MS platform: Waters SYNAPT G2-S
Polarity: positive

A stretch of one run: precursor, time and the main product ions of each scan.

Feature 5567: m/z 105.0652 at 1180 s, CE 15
86.9138 999
53.6708 841

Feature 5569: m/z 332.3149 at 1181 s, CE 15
332.3184 999
91.0512 521
240.2538 399
241.2600 195
253.2840 106
115.0484 94
240.2619 73
241.2534 34

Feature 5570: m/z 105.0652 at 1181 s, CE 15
60.5896 999

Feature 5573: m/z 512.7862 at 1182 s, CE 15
65.0274 999
509.7431 655
314.8992 599
369.2871 477
330.8922 444
433.5162 389
511.1764 389
89.0561 366
177.1033 366
463.9695 322
459.0114 289
396.4505 278
466.9109 278
485.6549 278
356.7438 266
186.9092 255
297.8310 244
105.0656 233
218.8152 211
350.2931 200
376.3124 200
455.5548 189

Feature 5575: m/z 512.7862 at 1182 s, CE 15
384.7672 999
225.1218 458
370.7431 389
91.0484 332
137.0546 319
386.9862 250
79.0512 208
288.8301 208

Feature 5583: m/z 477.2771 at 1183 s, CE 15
451.3015 999
145.1804 950
334.8415 911
376.0326 774
441.5341 725
307.7977 715
321.3257 705
256.2639 676
105.0658 544
124.0772 539
448.3468 539
105.0612 532
91.0492 480
296.0807 480
384.8254 470
198.8955 460
365.2383 460
89.0568 450
309.8690 450
128.8407 431
135.0739 431
138.1366 431

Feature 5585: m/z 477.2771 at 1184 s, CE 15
105.0650 999
121.0606 301
423.4813 301
362.3017 256
119.0778 241
253.1114 217
129.0629 197
167.1164 197
218.9611 197
195.1141 182
463.0474 182
177.1078 181
205.0903 163
226.7383 148
379.7118 148
131.0780 138
249.1133 128
177.1021 127
395.0244 118
208.0808 108
147.0742 99
79.0504 94

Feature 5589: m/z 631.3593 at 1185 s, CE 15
105.0658 999
373.1936 555
564.5320 527
459.7546 330
443.9559 291
397.2200 269
467.5072 247
524.2908 242
617.3351 214
631.3596 214
571.8185 209
505.8079 203
521.9612 198
477.7147 187
133.0803 148
282.7434 148
325.1347 143
481.9546 143
618.9172 143
147.0694 141
510.2710 132
298.7743 126

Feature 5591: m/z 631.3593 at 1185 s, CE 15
105.0635 999
618.8168 913
623.3580 792
249.1165 706
121.0581 671
73.0626 620
162.0921 586
102.0653 568
250.7704 568
155.0823 482
626.3619 413
106.0673 362
210.0242 362
246.9415 344
490.3391 344
617.4091 327
572.3266 310
292.9166 293
251.1361 258
585.2400 241

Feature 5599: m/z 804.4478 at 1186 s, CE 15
804.4480 999
105.0646 566
787.4284 499
782.1281 454
316.1945 313
559.4064 313
488.2408 294
499.1948 294
177.1020 290
341.3357 287
415.2122 283
151.1114 276
603.9131 257
455.0743 253
149.0885 250
351.7316 242
633.9961 231
177.9505 223
383.3660 216
790.7747 212
682.7241 209
330.9258 205

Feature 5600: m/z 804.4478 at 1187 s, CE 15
804.4470 999
105.0658 463
225.1165 367
679.1495 224
667.6407 186
788.4253 179
709.1680 159
507.8917 146
601.0448 143
52.9230 139
147.0720 132
518.9026 112
456.3371 107
744.4063 105
148.0809 96
251.1281 94
787.4307 93
692.4305 92
659.6553 87
131.0780 83
177.1078 83
513.5087 81

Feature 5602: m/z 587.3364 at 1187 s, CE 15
105.0656 999
471.5044 450
225.1159 440
526.7982 400
404.2079 375
320.0713 360
229.1379 340
453.9034 330
493.0676 325
580.2740 320
542.6198 310
127.9834 305
371.7643 305
353.1500 290
420.4599 285
148.0770 280
242.8569 265
374.0692 250
106.0186 245
145.0968 245
585.4652 245
528.1717 230
